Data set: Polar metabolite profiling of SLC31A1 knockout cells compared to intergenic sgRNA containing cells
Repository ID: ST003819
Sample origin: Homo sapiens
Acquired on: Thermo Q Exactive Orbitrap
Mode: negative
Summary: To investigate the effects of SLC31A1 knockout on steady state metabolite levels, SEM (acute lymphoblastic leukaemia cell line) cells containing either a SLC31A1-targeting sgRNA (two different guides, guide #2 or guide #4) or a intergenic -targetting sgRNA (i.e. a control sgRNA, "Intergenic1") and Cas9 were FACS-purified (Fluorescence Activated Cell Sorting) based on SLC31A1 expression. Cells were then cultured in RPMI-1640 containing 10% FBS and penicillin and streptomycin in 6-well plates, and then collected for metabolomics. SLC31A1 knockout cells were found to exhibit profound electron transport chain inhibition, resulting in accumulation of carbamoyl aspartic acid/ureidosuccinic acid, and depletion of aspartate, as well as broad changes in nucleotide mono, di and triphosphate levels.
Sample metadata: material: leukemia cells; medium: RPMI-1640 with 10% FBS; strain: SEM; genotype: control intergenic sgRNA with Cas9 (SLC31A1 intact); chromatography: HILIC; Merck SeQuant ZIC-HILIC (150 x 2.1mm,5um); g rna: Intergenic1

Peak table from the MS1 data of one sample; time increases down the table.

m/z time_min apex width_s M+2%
323.908 3.39 1.2e5 10 -
135.002 3.41 7.0e5 97 -
133.017 3.41 5.1e5 46 -
920.828 3.41 2.8e5 15 -
585.912 3.41 2.5e5 12 -
458.882 3.41 2.4e5 13 -
117.019 3.41 1.9e5 50 -
178.984 3.42 1.4e6 46 -
194.007 3.42 3.0e5 20 -
364.991 3.42 2.5e5 23 -
179.060 3.42 2.3e5 29 -
89.027 3.42 2.2e5 21 -
220.147 3.42 1.8e5 34 -
348.981 3.44 5.2e5 12 -
148.946 3.44 4.5e5 50 -
192.937 3.44 1.8e5 33 -
167.994 3.44 1.7e5 16 -
294.179 3.44 1.4e5 17 -
365.975 3.46 1.4e6 24 -
584.908 3.46 1.2e6 10 -
169.000 3.46 2.9e5 15 -
96.960 3.46 2.8e5 12 -
168.030 3.46 2.7e5 14 -
177.997 3.46 1.8e5 10 -
459.169 3.46 1.5e5 9 -
153.988 3.46 1.3e5 9 -
350.976 3.46 1.2e5 7 -
87.009 3.46 1.1e5 19 -
392.985 3.48 7.0e5 31 -
919.833 3.48 2.4e5 19 -
89.025 3.48 2.2e5 30 -
447.013 3.48 2.0e5 9 -
170.009 3.48 1.9e5 12 -
178.986 3.50 1.2e6 15 -
122.002 3.50 1.1e6 13 -
148.023 3.50 9.0e5 107 -
458.875 3.50 4.1e5 30 -
150.998 3.50 3.4e5 19 -
586.905 3.50 3.0e5 9 -
94.006 3.50 2.0e5 24 -
138.002 3.50 1.4e5 9 -
114.729 3.50 1.4e5 22 -
552.934 3.52 1.0e6 13 -
554.933 3.52 3.3e5 7 -
672.910 3.52 2.7e5 13 -
154.997 3.52 1.4e5 7 -
411.963 3.54 5.6e5 21 -
194.987 3.54 4.7e5 25 -
458.942 3.56 4.4e5 31 -
299.041 3.58 2.8e5 13 -
303.974 3.58 2.0e5 16 -
121.998 3.58 2.0e5 12 -
200.998 3.58 1.9e5 5 -
205.160 3.58 1.7e5 10 -
178.929 3.60 7.0e5 60 -
153.988 3.60 3.7e5 9 -
319.969 3.60 3.5e5 21 -
93.034 3.60 1.6e5 15 -
426.705 3.62 7.6e5 7 -
169.008 3.62 7.6e5 36 -
151.001 3.62 3.9e5 22 -
96.976 3.62 1.8e5 14 -
118.030 3.64 5.6e5 80 -
94.996 3.64 3.1e5 12 -
260.923 3.66 7.4e5 42 -
125.978 3.66 3.9e5 14 -
908.841 3.66 3.2e5 18 -
194.006 3.66 2.8e5 14 -
167.988 3.66 2.7e5 31 -
87.045 3.66 2.4e5 16 -
202.952 3.66 2.2e5 10 -
165.997 3.67 1.1e6 91 -
149.994 3.67 9.7e5 104 -
216.933 3.67 6.0e5 29 -
887.861 3.67 5.6e5 26 -
153.988 3.67 4.8e5 8 -
414.920 3.67 4.7e5 40 -
877.872 3.67 4.6e5 14 -
888.857 3.69 6.6e5 25 -
106.995 3.69 4.0e5 6 -
138.990 3.69 3.1e5 15 -
183.971 3.69 2.5e5 9 -
168.966 3.71 9.2e5 29 -
526.861 3.71 5.8e5 24 -
94.996 3.71 5.4e5 5 -
78.011 3.71 3.8e5 14 -
94.990 3.71 3.5e5 15 -
370.930 3.71 2.7e5 14 -
187.965 3.71 2.7e5 10 -
127.963 3.71 2.3e5 7 -
94.989 3.71 1.6e5 13 -
426.696 3.73 1.0e6 9 -
148.989 3.73 6.9e5 26 -
426.984 3.73 6.6e5 22 -
858.883 3.73 5.1e5 22 -
122.025 3.73 3.0e5 51 -
169.098 3.73 2.9e5 125 -
148.946 3.75 3.8e5 22 -
77.026 3.75 1.6e5 15 -
876.869 3.77 1.2e6 20 -
212.965 3.77 6.1e5 20 -
179.057 3.77 4.7e5 20 -
101.024 3.77 4.4e5 10 -
105.022 3.77 4.0e5 26 -
82.983 3.77 2.8e5 12 -
132.986 3.77 2.5e5 11 -
427.169 3.79 1.3e6 8 -
122.002 3.79 1.2e6 25 -
144.959 3.79 1.1e6 31 -
116.964 3.79 5.1e5 22 -
96.977 3.79 2.3e5 12 -
106.987 3.79 2.2e5 9 -
99.009 3.79 2.1e5 10 -
185.960 3.81 1.3e6 43 -
106.736 3.81 1.1e6 31 -
148.988 3.81 8.1e5 31 -
97.983 3.81 5.5e5 53 -
137.978 3.81 4.9e5 22 -
878.866 3.81 4.3e5 22 -
448.919 3.81 4.1e5 25 -
137.982 3.81 3.3e5 15 -
153.955 3.81 2.6e5 10 -
426.704 3.83 1.2e6 20 -
187.948 3.83 6.2e5 23 -
428.902 3.83 5.4e5 17 -
140.971 3.83 3.8e5 16 -
186.972 3.83 3.4e5 11 -
95.991 3.83 3.2e5 15 -
426.898 3.85 1.3e6 20 -
302.967 3.85 9.4e5 22 -
130.017 3.85 6.4e5 93 -
184.970 3.85 5.2e5 18 -
199.960 3.85 3.9e5 18 -
141.955 3.87 1.3e6 36 -
96.999 3.87 8.6e5 44 -
140.989 3.87 5.2e5 13 -
139.994 3.87 3.8e5 16 -
427.175 3.89 1.2e6 28 -
169.988 3.89 8.9e5 8 -
199.948 3.89 8.2e5 20 -
167.958 3.89 6.7e5 20 -
426.889 3.89 6.1e5 23 -
431.932 3.89 6.0e5 24 -
109.987 3.89 5.7e5 14 -
126.990 3.89 5.0e5 22 -
180.992 3.89 3.1e5 22 -
140.982 3.90 1.2e6 7 -
127.967 3.90 5.0e5 8 -
79.019 3.90 3.6e5 22 -
91.437 3.90 2.4e5 6 -
113.960 3.92 1.1e6 36 -
106.996 3.92 8.4e5 7 -
293.952 3.92 8.1e5 21 -
117.019 3.92 7.8e5 9 -
294.969 3.92 4.6e5 20 -
139.981 3.92 4.0e5 14 -
127.971 3.94 1.4e6 34 -
152.984 3.94 1.2e6 21 -
108.975 3.94 9.3e5 20 -
150.998 3.94 3.9e5 25 -
213.982 3.96 7.7e5 32 -
133.994 3.96 5.0e5 8 -
91.437 3.96 4.8e5 8 -
190.970 3.96 3.7e5 21 -
92.014 3.98 1.2e6 41 -
844.897 3.98 8.1e5 14 -
87.996 3.98 5.6e5 5 -
106.996 4.00 1.3e6 5 -
156.966 4.00 1.1e6 26 -
308.959 4.00 6.9e5 23 -
98.991 4.00 5.8e5 20 -
384.943 4.02 9.6e5 21 -
139.963 4.02 8.7e5 31 -
152.985 4.04 1.1e6 10 -
153.988 4.04 1.0e6 21 -
229.954 4.04 1.0e6 23 -
91.438 4.04 5.9e5 7 -
143.966 4.06 8.5e5 20 -
111.986 4.06 7.0e5 25 -
125.997 4.08 5.9e5 23 -
345.001 4.12 9.6e5 9 -
155.963 4.12 9.4e5 31 -
154.959 4.12 6.6e5 6 -
620.954 4.13 7.3e5 10 -
109.983 4.15 1.2e6 18 -
108.003 4.17 1.0e6 17 -
126.986 4.19 1.5e6 15 -
350.964 4.19 1.3e6 8 -
353.974 4.19 1.2e6 7 -
140.990 4.19 9.7e5 10 -
395.023 4.21 1.4e6 7 -
141.985 4.25 1.5e6 13 -
244.007 4.25 1.3e6 8 -
309.993 4.25 1.1e6 10 -
174.014 4.33 1.1e6 11 -
258.874 4.36 1.2e6 14 -
98.993 4.38 9.1e5 11 -
305.978 4.46 1.4e6 9 -
229.998 4.46 1.3e6 15 -
172.019 4.54 1.3e6 17 -
